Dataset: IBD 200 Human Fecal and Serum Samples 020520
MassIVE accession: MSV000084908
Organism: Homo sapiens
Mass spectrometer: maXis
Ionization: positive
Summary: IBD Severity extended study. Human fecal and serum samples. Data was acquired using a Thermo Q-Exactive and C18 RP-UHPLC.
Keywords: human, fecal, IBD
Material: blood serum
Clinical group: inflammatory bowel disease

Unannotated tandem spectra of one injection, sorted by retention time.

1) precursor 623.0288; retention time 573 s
minor (<10%) | 125.9911, 289.9440, 290.9262, 292.9186, 331.9515, 351.9617, 413.9737, 415.9668, 457.9796, 478.9890, 541.0090, 559.0168, 619.4917, 621.4465
major (>10%) | 393.9691, 455.9877, 475.9920, 477.9883, 540.0045, 558.0151, 623.0301

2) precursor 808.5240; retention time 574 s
minor (<10%) | 69.0698, 86.0975, 103.0770, 146.9827, 198.1335, 235.1371, 251.1241, 311.2060, 395.1658, 430.7754, 523.2593, 641.4678, 723.5349, 725.5585, 748.5585
major (>10%) | 133.0860, 184.0737

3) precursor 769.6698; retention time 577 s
minor (<10%) | 86.0990, 89.0602, 179.0026, 203.1611, 223.1477, 599.4663, 601.4806, 602.4816, 639.4550
major (>10%) | 184.0737, 769.6737

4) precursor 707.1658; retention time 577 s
minor (<10%) | 86.0958, 89.0590, 103.0745, 165.1013, 355.0690, 374.0930, 645.4337, 703.5715
major (>10%) | 184.0728, 185.0766, 186.0769, 707.1678

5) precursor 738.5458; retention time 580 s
minor (<10%) | 89.0594, 103.0743, 121.0635, 133.0832, 164.9175, 200.8982, 219.1610, 236.1455, 261.1621, 303.1921, 315.1908, 344.7712, 509.6635, 597.4427, 597.4971, 598.5058, 644.7457, 735.4564, 735.5302
major (>10%) | 738.5446

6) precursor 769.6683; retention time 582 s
minor (<10%) | 177.1115, 179.0021, 194.9914, 297.0984, 321.2441, 435.2665, 599.4434, 601.4788, 602.4834
major (>10%) | 184.0729, 769.6684

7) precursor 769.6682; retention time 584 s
minor (<10%) | 120.0548, 129.0942, 133.0845, 164.9213, 178.9986, 197.0126, 281.1008, 351.2016, 403.2508, 537.3459, 599.4625, 600.4764, 601.4682, 649.4330, 767.4512
major (>10%) | 184.0730, 769.6733

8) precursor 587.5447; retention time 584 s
minor (<10%) | 80.9473, 107.9684, 125.0994, 137.0566, 218.9143, 235.0937, 269.1081, 558.0172, 585.4827
major (>10%) | 587.5468

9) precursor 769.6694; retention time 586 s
minor (<10%) | 80.9473, 89.0609, 111.0232, 123.1155, 129.0932, 177.1141, 179.0013, 185.0755, 194.1195, 194.9940, 291.1534, 357.2287, 444.2924, 492.3698, 767.4688
major (>10%) | 184.0735, 601.4771, 769.6700

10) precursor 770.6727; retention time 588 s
minor (<10%) | 83.0914, 101.0576, 133.0853, 151.0837, 165.9946, 195.1337, 360.3285, 601.4791, 603.5060, 604.5020, 625.4073, 701.3829, 768.4786, 770.6681
major (>10%) | 184.0738

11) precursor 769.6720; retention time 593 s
minor (<10%) | 197.0086, 213.1110, 237.1532, 267.0830, 285.8069, 293.1389, 342.3812, 344.7675, 599.4712, 601.4656, 625.4941
major (>10%) | 179.0050, 184.0732, 769.6679

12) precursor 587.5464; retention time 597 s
minor (<10%) | 138.1366, 139.1107, 197.0752, 335.1515, 558.0139, 585.4884
major (>10%) | 587.5457

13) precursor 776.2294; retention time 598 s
minor (<10%) | 73.0471, 224.0647, 225.0603, 267.0027, 343.0202, 360.0296, 372.1027, 430.0894
major (>10%) | 149.0437, 184.0726, 223.0639, 281.0494, 297.0818, 299.0611, 341.0163, 355.0684, 356.0709, 357.0636, 359.0261, 371.0994, 429.0891, 445.1151

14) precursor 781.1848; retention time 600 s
minor (<10%) | 223.0605, 224.0668, 281.0468, 283.0468, 285.0114, 299.0593, 301.0596, 341.0131, 355.0694, 357.0672, 359.0562, 361.0224, 371.0985, 372.0995, 373.0946, 429.0795, 430.0885, 431.0873, 447.1134
major (>10%) | 184.0726, 356.0672, 781.1849

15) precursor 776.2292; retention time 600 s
minor (<10%) | 185.0751, 286.0055, 297.0805, 300.0607, 386.2682, 431.0885, 503.1091
major (>10%) | 184.0731, 223.0632, 224.0640, 267.0009, 281.0511, 299.0628, 341.0159, 355.0687, 356.0680, 357.0686, 359.0253, 371.1004, 372.1021, 429.0836, 430.0892

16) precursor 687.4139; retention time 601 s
minor (<10%) | 184.0745, 196.8640, 279.1225, 315.2014, 519.2527, 525.2864, 685.5134
major (>10%) | 685.4318, 687.4120

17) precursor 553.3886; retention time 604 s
minor (<10%) | 123.0428, 311.1437, 312.1719, 315.1801
major (>10%) | 263.1966, 313.1795, 314.1823, 550.6273, 551.6301, 553.3878

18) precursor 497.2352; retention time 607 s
minor (<10%) | 83.0506, 123.0386, 181.0793, 221.1121, 231.0927, 237.1136, 325.1697, 441.2122, 454.3307, 455.3367, 494.2615, 495.2298
major (>10%) | 187.0371, 188.0399, 453.3329

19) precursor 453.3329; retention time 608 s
minor (<10%) | 209.0804
major (>10%) | 187.0358, 188.0402, 453.3304

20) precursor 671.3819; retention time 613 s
minor (<10%) | 80.9469, 123.0408, 216.9294, 235.1316, 255.1543, 311.1508, 325.1566, 539.2890
major (>10%) | 184.0740, 671.3851

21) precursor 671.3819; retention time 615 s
minor (<10%) | 107.9669, 325.1288, 337.1323, 338.3399, 356.0681, 385.1775, 669.3886
major (>10%) | 184.0718, 671.3810

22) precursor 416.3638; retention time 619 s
minor (<10%) | 95.0868, 122.0762, 123.0808, 138.9078, 150.8916, 177.0893, 327.1751
major (>10%) | 105.0712, 150.0654, 151.0747, 152.0788, 166.0867, 191.1057, 416.3610

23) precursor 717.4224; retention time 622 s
minor (<10%) | 103.0746, 115.9649, 117.9563, 123.0409, 184.0742, 243.1307, 291.1555, 355.0691, 359.0213, 429.0873, 441.2067, 473.3291, 573.4901, 657.3596, 669.4075
major (>10%) | 497.2784, 498.2788, 717.4247

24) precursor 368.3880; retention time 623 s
minor (<10%) | 74.0593, 81.0691, 83.0858, 93.0682, 99.0439, 102.0897, 116.1094, 144.1402, 181.0805, 239.0811, 265.0119, 267.0021, 284.2963, 285.0105, 313.3437, 366.3748
major (>10%) | 69.0708, 88.0760, 368.3866

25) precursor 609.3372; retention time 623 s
minor (<10%) | 80.9473, 123.0427, 179.1027, 197.0802, 207.0931, 209.0756, 223.0897, 255.1340, 267.1234, 269.1410, 281.1457, 307.1859, 367.1714, 371.0978, 479.3484
major (>10%) | 295.1466, 607.3199, 609.3364

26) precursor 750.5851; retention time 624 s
minor (<10%) | 123.0419, 184.0748, 253.1015, 257.0058, 295.1609, 351.1795, 425.1887
major (>10%) | 750.5770

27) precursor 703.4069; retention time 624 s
minor (<10%) | 124.0866, 175.0333, 185.0782, 237.1113, 277.0593, 297.1251, 319.1009, 341.0128, 351.1831, 355.0689, 356.0693, 483.2288, 495.2545, 673.3929, 685.3945, 701.3850
major (>10%) | 184.0736, 645.3649, 671.3785, 672.3828, 701.4289, 703.4017

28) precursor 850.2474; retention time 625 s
minor (<10%) | 147.0647, 300.0655, 360.0278, 415.0337, 431.0838, 446.1189, 447.1223
major (>10%) | 223.0632, 281.0502, 297.0803, 299.0600, 341.0167, 355.0686, 356.0699, 357.0662, 359.0283, 371.0986, 372.1003, 373.0962, 429.0874, 430.0848, 445.1173

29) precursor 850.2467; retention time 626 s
minor (<10%) | 266.9973, 300.0635, 358.0667, 431.0849, 446.1212, 447.1123, 503.1012
major (>10%) | 223.0619, 281.0508, 297.0810, 299.0627, 341.0160, 355.0688, 356.0703, 357.0659, 359.0262, 371.0984, 372.0991, 373.0937, 429.0856, 430.0909, 445.1185

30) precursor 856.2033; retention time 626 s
minor (<10%) | 221.0820, 225.0646, 301.0598, 359.0277, 359.0660, 361.0253, 430.0898, 448.1176
major (>10%) | 223.0631, 299.0810, 355.0677, 356.0687, 357.0671, 358.0643, 371.0982, 372.1019, 373.0959, 429.0862, 431.0833, 446.1214, 447.1196, 856.2009

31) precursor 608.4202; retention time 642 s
major (>10%) | 123.0421, 178.1042, 193.0810, 207.0990, 251.0867, 267.1210, 285.0055, 321.1271, 365.1833, 383.1640, 605.2607, 605.3290, 605.3739, 605.4188, 606.3873, 608.4190

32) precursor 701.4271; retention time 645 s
minor (<10%) | 123.0381, 149.0453, 162.9980, 223.0613, 230.9833, 281.1363, 295.1424, 329.1616, 333.1641, 379.1669, 497.2767, 571.4977, 613.5421, 647.3635, 699.4060, 699.5790
major (>10%) | 184.0743, 645.3643, 646.3668, 701.4305

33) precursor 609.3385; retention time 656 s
minor (<10%) | 90.9749, 175.0475, 209.0770, 222.1129, 251.1200, 255.0579, 293.1387, 309.1641, 321.1573, 366.1799, 409.2200, 547.3301, 553.2774, 607.3294, 607.5382
major (>10%) | 609.3356

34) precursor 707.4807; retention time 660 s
minor (<10%) | 64.9772, 447.1823, 467.2583, 669.3859, 692.5986, 704.4572
major (>10%) | 639.4883, 640.4921, 641.4991, 705.4626

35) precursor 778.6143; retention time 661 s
minor (<10%) | 211.0928, 235.1436, 253.1019, 541.2405, 640.4848
major (>10%) | 639.4924, 778.6060

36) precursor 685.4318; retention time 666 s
minor (<10%) | 163.0071, 181.0799, 195.0935, 326.7693, 351.1549, 495.1692, 683.5234, 683.6218
major (>10%) | 685.4292

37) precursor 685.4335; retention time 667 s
minor (<10%) | 107.9671, 123.0393, 181.0828, 205.0799, 207.1762, 237.1071, 323.1427, 369.1856, 383.2016, 683.5523
major (>10%) | 685.4241

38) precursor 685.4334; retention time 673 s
minor (<10%) | 158.9594, 197.0781, 295.1415
major (>10%) | 685.4247

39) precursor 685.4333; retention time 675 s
major (>10%) | 685.4246

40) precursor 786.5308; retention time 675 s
minor (<10%) | 125.0880, 552.3254, 609.3857
major (>10%) | 122.0948, 124.0856, 495.2604, 551.3217, 607.3796, 608.3826, 663.4431, 664.4431

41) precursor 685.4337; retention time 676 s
major (>10%) | 685.4241

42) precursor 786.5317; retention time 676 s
minor (<10%) | 125.0881, 495.2570, 496.2620, 552.3205, 665.4464
major (>10%) | 122.0953, 124.0852, 551.3201, 607.3801, 608.3859, 663.4409, 664.4462

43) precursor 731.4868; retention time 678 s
minor (<10%) | 69.0438, 685.4259
major (>10%) | 686.4257, 687.4310, 688.4337

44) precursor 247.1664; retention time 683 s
minor (<10%) | 59.9334, 107.0588, 125.0871, 145.9682, 149.0855
major (>10%) | 83.0580, 124.0858, 148.0864, 165.1089

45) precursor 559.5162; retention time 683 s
major (>10%) | 90.9759, 107.9633, 158.9614, 179.0695, 237.0999, 297.1255, 491.1779, 557.4325

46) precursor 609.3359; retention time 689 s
major (>10%) | 82.9453, 166.0555, 193.1185, 195.0967, 224.0882, 237.1109, 291.1536, 307.1457, 310.1312, 311.1370, 357.1420, 381.1750, 474.9943, 607.3193, 607.3723

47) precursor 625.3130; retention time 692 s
minor (<10%) | 477.9835, 558.0009, 623.2999, 625.3120
major (>10%) | 539.9939, 622.0153, 623.0181

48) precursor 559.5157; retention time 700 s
minor (<10%) | 64.9758, 93.9010, 179.0645, 181.0812, 216.9203, 226.9481, 251.1193, 279.1535, 340.1178
major (>10%) | 559.5078

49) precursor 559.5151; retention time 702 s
major (>10%) | 90.9745, 118.9713, 139.0715, 189.0459, 196.0659, 238.1098, 255.1206, 281.1056, 315.1923, 321.1259, 329.1202, 386.3123, 503.2799

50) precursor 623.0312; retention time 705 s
major (>10%) | 123.0390, 148.9816, 175.0304, 180.0690, 185.0072, 197.0782, 226.9398, 239.0931, 323.1414, 323.9688, 333.1739, 341.2067, 363.1674, 415.9711, 455.9733, 475.9813, 477.9738, 487.4259, 539.9915, 553.2189, 558.0003, 621.3926

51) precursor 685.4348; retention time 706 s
major (>10%) | 226.9452, 241.9736, 313.1105, 329.1464, 411.1854, 547.2943, 683.3536, 683.6158

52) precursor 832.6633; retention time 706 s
major (>10%) | 106.9633, 226.9470, 237.1052, 273.1089, 461.2358

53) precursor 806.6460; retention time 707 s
major (>10%) | 159.0345, 218.9115, 226.9468, 270.9758, 519.2721

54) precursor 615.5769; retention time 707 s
major (>10%) | 90.9773, 103.0100, 123.0370, 158.9606, 181.0792, 217.1003, 221.1174, 237.1046, 243.9376, 285.1292, 291.1444, 307.1426, 311.1400, 612.3258, 613.3306

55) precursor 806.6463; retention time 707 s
major (>10%) | 158.9597, 227.8139, 342.1540, 466.8088, 804.4609, 804.5648

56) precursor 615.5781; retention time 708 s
major (>10%) | 90.9741, 137.0549, 158.9588, 197.0728, 235.1266, 237.1071, 255.1135, 293.1310, 295.1453, 309.1656, 463.1163, 612.4152, 613.3351, 613.4442

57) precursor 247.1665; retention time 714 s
minor (<10%) | 83.0590, 125.0867
major (>10%) | 107.0574, 124.0843, 148.0818

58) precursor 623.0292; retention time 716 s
minor (<10%) | 107.9655, 200.9461, 221.1128, 237.1054, 251.1164
major (>10%) | 90.9741, 153.0510, 158.9589, 181.0831, 193.0791, 226.9489, 247.0893, 265.1394, 293.1335, 331.9485, 393.9651, 455.9771, 477.9769, 539.9895, 540.9996, 558.0007, 621.4080

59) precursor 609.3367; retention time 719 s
major (>10%) | 173.0204, 180.1056, 249.1474, 289.1404, 329.1534, 333.1909, 345.1440, 606.2327, 606.6788, 607.3080, 607.3798

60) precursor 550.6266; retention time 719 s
major (>10%) | 123.0382, 178.0888, 191.0254, 219.0954, 237.1056, 255.1139, 265.0917, 282.2786, 298.3397, 347.1019, 481.2296, 547.3380, 548.3490

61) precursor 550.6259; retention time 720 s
major (>10%) | 90.9744, 107.9674, 123.0385, 158.9594, 163.0718, 175.0307, 223.0857, 233.1110, 237.1084, 298.3418, 327.1335, 335.1729, 481.2478, 547.3315, 547.4571

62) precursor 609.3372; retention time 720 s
major (>10%) | 90.9740, 107.9644, 123.0416, 132.9832, 200.9464, 209.0712, 217.1267, 226.9504, 237.1040, 265.1045, 295.1502, 307.1437, 309.1301, 363.0682, 472.2592, 606.4019, 607.3254

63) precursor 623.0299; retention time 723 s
minor (<10%) | 107.9668, 137.0533, 252.9601, 331.9422, 354.9317, 357.1795, 413.9603, 415.9619, 455.9746, 456.9839, 559.0092, 621.2659
major (>10%) | 123.0386, 158.9614, 216.9164, 226.9483, 393.9647, 475.9866, 477.9812, 539.9960, 540.9958, 558.0076
